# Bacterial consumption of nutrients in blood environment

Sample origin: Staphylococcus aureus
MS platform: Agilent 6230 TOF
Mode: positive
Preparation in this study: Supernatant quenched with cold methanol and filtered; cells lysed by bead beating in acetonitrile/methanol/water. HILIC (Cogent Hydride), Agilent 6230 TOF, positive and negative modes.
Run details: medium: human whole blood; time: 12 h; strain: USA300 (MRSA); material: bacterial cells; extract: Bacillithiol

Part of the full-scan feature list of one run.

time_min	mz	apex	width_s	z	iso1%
0.36	148.099	1.0e5	16	-	-
0.94	148.131	7.4e4	29	-	-
0.98	546.340	2.3e5	6	-	-
0.98	616.453	7.5e4	12	1	57
0.98	405.251	6.3e4	7	-	-
0.99	547.355	1.8e5	6	1	31
0.99	533.347	1.6e5	6	1	34
0.99	545.346	8.9e4	5	-	-
0.99	504.330	5.9e4	14	-	-
0.99	718.352	5.4e4	10	1	35
1.01	429.375	9.3e4	10	1	44
1.03	406.259	2.0e5	7	1	35
1.04	391.290	5.7e6	7	1	26
1.04	331.196	7.6e5	7	1	23
1.04	520.440	3.0e5	9	1	40
1.04	363.177	2.5e5	7	1	23
1.04	413.272	1.8e5	7	1	36
1.04	149.024	1.7e5	8	-	-
1.04	454.298	1.7e5	8	1	30
1.04	223.100	1.6e5	7	-	-
1.04	663.457	1.0e5	9	1	48
1.04	471.315	8.5e4	8	1	32
1.04	421.222	8.4e4	6	-	-
1.04	473.325	8.3e4	7	1	36
1.04	803.545	7.1e4	7	1	55
1.04	251.051	5.7e4	6	-	-
1.06	279.164	1.6e6	7	1	19
1.06	563.269	6.1e5	9	1	36
1.06	303.236	2.0e5	7	1	23
1.06	199.177	1.9e5	8	-	-
1.06	267.180	1.5e5	10	-	-
1.06	492.329	1.4e5	7	1	33
1.06	266.155	1.2e5	6	-	-
1.06	209.188	1.1e5	7	-	-
1.06	259.197	8.1e4	8	-	-
1.06	191.179	7.8e4	5	-	-
1.06	217.184	7.4e4	7	-	-
1.06	283.272	7.1e4	7	-	-
1.06	167.038	6.5e4	8	-	-
1.06	429.246	5.8e4	8	-	-
1.06	249.190	5.4e4	8	-	-
1.08	250.123	1.8e6	7	1	16
1.08	277.187	8.5e4	6	-	-
1.08	227.202	7.1e4	6	-	-
1.08	269.249	5.7e4	9	-	-
1.09	195.109	1.5e5	5	1	19
1.11	432.243	7.8e5	6	1	27
1.11	369.356	5.6e5	18	1	31
1.11	437.199	3.7e5	7	1	27
1.11	453.174	3.0e5	7	1	27
1.11	415.218	1.9e5	7	1	28
1.13	353.232	5.3e5	8	1	21
1.13	544.368	3.1e5	5	1	37
1.13	404.213	1.7e5	7	-	-
1.13	331.251	1.3e5	5	-	-
1.13	336.327	7.6e4	9	1	27
1.13	197.154	6.3e4	11	-	-
1.13	341.264	5.7e4	9	-	-
1.14	183.153	1.6e5	7	-	-
1.14	327.237	6.2e4	6	-	-
1.14	516.336	5.7e4	4	-	-
1.16	286.151	1.0e5	8	-	-
1.16	480.218	9.0e4	7	-	-
1.16	394.352	5.9e4	12	1	30
1.18	139.112	1.7e5	7	1	12
1.18	315.140	1.4e5	6	1	25
1.18	513.142	1.2e5	6	-	-
1.18	369.227	7.4e4	8	-	-
1.19	166.089	4.1e5	7	1	12
1.19	371.247	3.7e5	6	-	-
1.19	228.199	1.8e5	7	-	-
1.19	322.082	1.4e5	8	-	-
1.19	349.265	1.0e5	6	-	-
1.19	355.122	1.0e5	5	-	-
1.19	339.124	8.6e4	6	-	-
1.19	387.220	7.5e4	5	-	-
1.19	333.152	7.3e4	7	-	-
1.19	450.324	7.0e4	7	-	-
1.19	250.181	6.9e4	6	-	-
1.19	362.258	6.7e4	6	-	-
1.19	244.195	6.4e4	7	-	-
1.19	245.134	5.4e4	5	-	-
1.21	361.145	2.4e5	6	1	21
1.21	344.066	9.8e4	8	-	-
1.24	105.090	9.0e5	54	-	-
1.24	129.105	2.1e5	12	-	-
1.24	178.126	1.5e5	25	-	-
1.24	792.606	1.3e5	19	1	55
1.24	183.085	1.2e5	9	-	-
1.24	127.112	1.0e5	12	-	-
1.24	133.119	1.0e5	8	-	-
1.24	174.118	7.1e4	6	-	-
1.24	57.070	6.0e4	45	-	-
1.26	152.072	3.4e5	8	1	9
1.26	139.118	1.3e5	8	-	-
1.26	145.123	1.3e5	11	-	-
1.26	399.127	7.1e4	25	1	26
1.26	312.234	5.7e4	6	-	-
1.28	105.043	2.3e6	14	1	5
1.28	122.058	2.0e6	14	1	6
1.28	64.016	1.3e6	14	1	3
1.28	81.031	7.7e5	14	1	4
1.28	79.990	5.9e5	21	1	3
1.28	139.074	4.4e5	14	1	8
1.28	97.005	3.5e5	21	-	-
1.28	163.087	3.1e5	13	1	11
1.28	212.096	2.6e5	7	-	-
1.28	146.071	2.1e5	16	-	-
1.28	180.104	1.6e5	10	-	-
1.28	249.059	1.5e5	7	-	-
1.28	138.034	1.5e5	15	-	-
1.28	121.016	1.2e5	17	-	-
1.28	173.086	7.8e4	7	-	-
1.28	440.136	6.3e4	7	-	-
1.29	122.094	1.1e6	28	-	-
1.29	265.123	3.8e5	7	-	-
1.29	229.144	1.1e5	7	-	-
1.29	196.100	7.2e4	9	-	-
1.29	266.131	6.2e4	5	-	-
1.31	287.105	7.9e5	8	1	16
1.31	295.292	6.2e5	10	1	19
1.31	303.079	5.4e5	8	1	14
1.31	160.135	2.3e5	56	-	-
1.31	146.118	1.6e5	54	-	-
1.31	394.274	1.2e5	7	-	-
1.31	113.097	1.1e5	9	-	-
1.31	328.131	9.5e4	6	-	-
1.31	109.101	8.2e4	10	-	-
1.31	85.082	6.0e4	49	-	-
1.33	111.117	1.2e6	12	1	10
1.33	129.125	6.9e5	10	-	-
1.33	170.156	3.4e5	13	-	-
1.33	220.122	2.9e5	8	1	12
1.33	143.119	2.3e5	56	-	-
1.33	187.172	1.8e5	13	-	-
1.33	385.225	1.7e5	8	1	20
1.33	69.070	1.5e5	14	-	-
1.33	186.062	9.6e4	21	1	18
1.33	132.098	8.0e4	4	-	-
1.33	55.053	5.9e4	28	-	-
1.34	537.399	1.9e5	10	-	-
1.34	242.104	1.1e5	8	-	-
1.34	483.356	9.0e4	14	1	32
1.36	425.316	1.4e5	14	1	26
1.36	553.374	1.0e5	8	1	34
1.39	767.201	2.4e5	4	1	47
1.39	251.189	1.8e5	13	-	-
1.39	190.109	1.5e5	16	-	-
1.39	309.232	1.3e5	14	-	-
1.41	690.113	6.2e5	7	1	40
1.41	674.140	5.3e5	7	1	41
1.41	132.067	1.8e5	12	-	-
1.41	669.183	1.7e5	6	1	45
1.41	229.110	1.0e5	6	-	-
1.43	215.130	8.0e4	9	-	-
1.43	193.148	5.5e4	5	-	-
1.44	135.104	7.2e4	25	-	-
1.44	134.117	7.1e4	7	-	-
1.46	84.081	6.7e5	55	-	-
1.46	127.051	1.4e5	7	-	-
1.49	245.132	1.4e5	16	1	20
1.51	876.295	1.1e6	5	1	63
1.51	860.299	5.5e5	5	1	57
1.51	516.248	4.3e5	5	1	40
1.51	447.298	3.5e5	7	1	26
1.51	211.147	2.9e5	15	-	-
1.51	273.171	2.8e5	14	1	16
1.51	505.339	1.6e5	6	1	29
1.51	131.106	9.1e4	54	-	-
1.51	874.296	7.6e4	5	1	56
1.51	442.343	7.6e4	15	-	-
1.51	463.272	6.2e4	5	-	-
1.51	858.300	6.0e4	6	1	55
1.51	269.190	5.5e4	16	-	-
1.51	252.182	5.3e4	11	-	-
1.53	130.051	4.3e6	7	1	7
1.53	188.095	2.2e6	7	1	10
1.53	745.223	1.5e6	5	1	50
1.53	616.181	1.1e6	6	1	41
1.53	171.079	9.6e5	7	-	-
1.53	367.247	9.1e5	17	1	24
1.53	662.222	7.0e5	6	1	41
1.53	657.206	6.0e5	6	1	42
1.53	676.236	5.3e5	6	1	41
1.53	844.272	4.8e5	5	1	53
1.53	389.256	4.1e5	6	1	21
1.53	331.214	4.0e5	7	1	18
1.53	826.314	3.6e5	11	1	54
1.53	261.128	2.4e5	6	1	16
1.53	675.223	2.2e5	6	-	-
1.53	84.044	1.9e5	7	-	-
1.53	743.226	9.5e4	5	1	48
1.53	176.096	8.7e4	14	-	-
1.53	172.085	8.2e4	6	-	-
1.53	614.182	7.2e4	6	1	42
1.53	259.098	5.8e4	7	-	-
1.53	660.225	5.6e4	6	1	40
1.53	272.262	5.5e4	31	-	-
1.54	130.160	1.4e7	33	1	10
1.54	192.035	9.6e5	8	1	8
1.54	171.187	6.4e5	32	-	-
1.54	229.106	1.8e5	5	1	14
1.54	440.217	1.1e5	5	1	37
1.54	605.145	6.8e4	5	-	-
1.54	132.062	5.8e4	6	-	-
1.56	714.156	6.6e5	8	1	41
1.56	651.149	5.5e5	7	1	40
1.56	478.324	1.1e5	4	1	39
1.56	411.051	8.7e4	7	-	-
1.56	123.095	8.2e4	12	-	-
1.56	781.307	7.3e4	7	1	57
1.56	368.429	6.5e4	8	-	-
1.58	426.362	5.9e5	5	1	27
1.58	448.346	1.8e5	4	1	32
1.58	428.377	1.7e5	4	1	27
1.58	328.289	1.1e5	14	1	24
1.58	450.360	7.2e4	4	1	32
1.59	59.050	1.4e7	56	-	-
1.59	117.091	7.7e6	56	-	-
1.59	75.044	3.7e5	55	-	-
1.59	400.347	2.4e5	6	1	25
1.59	424.347	1.9e5	6	-	-
1.59	147.104	1.9e5	56	-	-
1.59	186.224	1.8e5	15	1	13
1.59	415.047	1.5e5	17	1	20
1.59	73.065	1.1e5	55	-	-
1.59	107.106	9.4e4	55	-	-
1.61	88.076	7.4e5	56	-	-
1.61	133.088	2.4e5	56	-	-
1.61	89.062	2.3e5	55	-	-
1.61	121.119	1.4e5	59	-	-
1.61	75.079	1.4e5	49	-	-
1.61	471.110	1.3e5	35	1	26
1.61	83.061	9.1e4	56	-	-
1.63	104.070	2.8e5	6	-	-
1.63	197.131	2.8e5	6	-	-
1.63	140.011	1.9e5	12	-	-
1.63	145.023	1.3e5	11	-	-
1.63	74.060	8.8e4	12	-	-
1.63	87.056	7.0e4	7	-	-
1.63	255.174	5.8e4	6	1	22
1.64	157.028	2.3e6	11	1	4
1.64	98.984	1.6e6	12	-	-
1.64	215.071	3.1e5	12	1	7
1.64	195.091	3.0e5	6	1	11
1.64	198.055	2.9e5	11	1	7
1.64	144.983	2.7e5	12	1	5
1.64	159.044	2.2e5	11	-	-
1.64	217.089	1.1e5	11	-	-
1.64	148.127	7.8e4	29	-	-
1.64	200.072	7.5e4	11	-	-
1.64	186.055	7.5e4	12	-	-
1.64	203.071	7.1e4	10	-	-
1.64	173.058	6.1e4	8	-	-
1.64	80.973	5.4e4	12	-	-
1.66	129.102	2.1e5	14	-	-
1.66	269.104	8.7e4	8	1	24
1.68	134.113	7.9e4	14	-	-
1.69	74.096	1.4e6	10	-	-
1.69	383.151	2.1e5	21	1	25
1.69	75.096	1.1e5	5	-	-
1.69	228.137	6.6e4	8	-	-
1.73	169.037	2.3e5	6	1	7
1.73	234.101	7.8e4	5	-	-
1.73	132.101	6.9e4	18	-	-
1.73	466.115	6.2e4	14	-	-
1.74	409.188	2.3e5	9	1	24
1.74	353.125	2.2e5	9	1	22
1.74	109.075	1.2e5	4	-	-
1.74	337.068	6.7e4	4	-	-
1.79	766.536	5.7e4	11	1	50
1.81	353.214	7.7e4	10	1	26
1.83	285.082	6.7e4	8	-	-
1.84	740.520	8.9e4	10	1	47
1.86	160.104	7.0e4	9	-	-
1.91	60.037	1.5e6	8	-	-
1.91	105.035	7.9e4	12	-	-
1.91	105.080	7.5e4	5	-	-
1.93	101.063	2.4e5	5	-	-
1.93	409.176	2.0e5	17	1	26
1.93	466.112	5.6e4	11	1	24
1.96	100.071	6.1e5	7	-	-
1.99	61.028	1.5e7	5	1	2
1.99	119.067	1.0e7	5	1	6
1.99	76.063	5.8e5	5	-	-
1.99	274.080	2.2e5	5	-	-
1.99	367.227	1.5e5	5	1	25
1.99	149.078	1.1e5	5	-	-
1.99	162.064	1.1e5	5	-	-
1.99	292.092	8.2e4	5	1	15
1.99	353.210	6.5e4	5	-	-
2.03	102.052	2.9e6	5	1	5
2.03	107.067	1.4e5	5	1	7
2.03	177.110	7.2e4	5	-	-
2.03	199.095	6.2e4	5	-	-
2.13	269.092	4.1e5	7	1	13
2.13	537.172	7.5e4	5	1	29
2.13	466.117	6.6e4	71	1	25
2.14	405.130	1.8e5	6	1	20
2.16	179.089	5.8e4	9	-	-
2.18	158.119	6.6e5	8	1	10
2.18	139.082	6.8e4	7	1	9
2.19	100.075	3.9e6	9	-	-
2.19	199.146	4.0e5	7	1	13
2.19	141.102	3.8e5	8	1	10
2.21	160.132	8.9e4	8	-	-
2.23	98.983	8.1e5	12	-	-
2.23	409.188	3.3e5	56	1	23
2.23	198.053	1.8e5	12	1	7
2.23	215.071	1.6e5	12	1	8
2.23	172.119	7.8e4	12	-	-
2.24	157.027	1.1e6	12	1	4
2.24	353.125	3.3e5	12	1	20
2.24	204.089	1.7e5	6	1	16
2.24	159.039	1.3e5	24	1	5
2.24	222.100	9.3e4	6	-	-
2.24	140.011	9.1e4	12	-	-
2.24	297.062	8.3e4	11	1	15
2.24	217.088	5.8e4	7	-	-
2.24	235.026	5.5e4	19	-	-
2.29	334.086	9.1e4	17	1	15
2.31	179.086	8.5e4	8	-	-
2.33	137.046	6.7e6	9	1	7
2.33	273.089	2.5e6	7	1	14
2.33	178.075	8.6e5	9	-	-
2.33	195.090	7.9e5	9	1	11
2.33	197.106	1.4e5	9	-	-
2.33	183.090	1.3e5	10	1	10
2.34	266.201	1.1e5	6	1	18
2.34	210.138	1.1e5	6	-	-
2.38	320.095	9.1e4	20	1	17
2.38	397.080	5.8e4	16	1	15
2.41	122.092	1.5e5	46	-	-
2.44	171.043	1.1e5	20	-	-
2.46	112.999	1.1e5	19	-	-
2.46	153.067	1.1e5	9	-	-
2.46	79.021	7.7e4	8	-	-
2.48	222.100	3.6e5	9	1	10
2.48	204.090	3.6e5	8	1	10
2.51	251.041	2.2e5	9	1	7
2.51	212.106	1.3e5	8	1	15
2.51	376.056	5.5e4	8	1	12
2.56	116.067	5.7e4	19	-	-
2.58	88.075	2.5e5	95	-	-
2.58	89.063	7.8e4	93	-	-
2.59	162.079	1.3e5	194	-	-
2.59	133.091	8.2e4	47	-	-
2.61	59.055	5.1e6	168	-	-
2.61	119.099	8.4e5	87	-	-
2.61	105.089	3.0e5	89	-	-
2.61	282.283	1.3e5	94	-	-
2.63	75.044	1.2e5	95	-	-
2.64	117.092	2.7e6	96	-	-
2.64	102.089	3.9e5	91	-	-
2.64	338.346	2.4e5	94	1	26
2.64	84.081	2.2e5	94	-	-
2.64	278.215	5.4e4	149	-	-
2.66	121.116	7.3e4	39	-	-
2.68	153.067	1.7e5	8	1	9
2.68	129.102	7.8e4	101	-	-
2.68	147.104	6.3e4	106	-	-
2.69	79.021	1.1e5	8	-	-
2.69	143.118	8.4e4	94	-	-
2.71	199.110	8.8e4	23	-	-
2.71	227.179	6.2e4	10	-	-
2.73	284.103	1.0e5	18	1	18
2.78	126.022	4.3e5	12	1	4
2.78	251.040	2.9e5	10	1	7
2.78	167.050	1.8e5	12	1	7
2.78	184.066	1.2e5	13	1	12
2.78	378.197	9.1e4	181	1	25
2.78	376.056	7.4e4	9	1	13
2.78	501.070	6.8e4	8	1	16
2.93	60.045	1.2e7	96	-	-
2.93	118.086	5.4e6	93	-	-
2.93	106.087	1.2e5	106	-	-
2.94	144.049	1.1e5	12	-	-
3.01	101.071	1.8e6	109	-	-
3.01	123.056	4.9e5	12	-	-
3.01	120.102	2.5e5	101	-	-
3.01	148.099	8.2e4	97	-	-
3.01	164.084	7.2e4	11	-	-
3.01	134.082	5.4e4	95	-	-
3.06	314.290	5.6e4	9	1	21
3.08	185.131	1.7e5	10	1	11
3.08	258.221	1.5e5	11	-	-
3.19	146.028	1.4e5	25	-	-
3.23	303.088	6.2e4	63	-	-
3.24	206.051	1.6e5	28	1	10
3.24	245.046	1.0e5	58	1	8
3.36	258.221	2.5e5	10	1	17
3.36	185.131	2.0e5	10	1	11
3.36	314.289	7.7e4	10	1	21
3.44	532.400	5.5e4	128	-	-
3.48	482.279	5.4e4	106	-	-
3.72	383.151	3.0e5	167	-	-
3.86	815.700	5.7e4	81	1	56
3.87	194.051	8.8e4	26	-	-
3.87	124.086	8.0e4	127	-	-
3.87	318.191	5.5e4	11	-	-
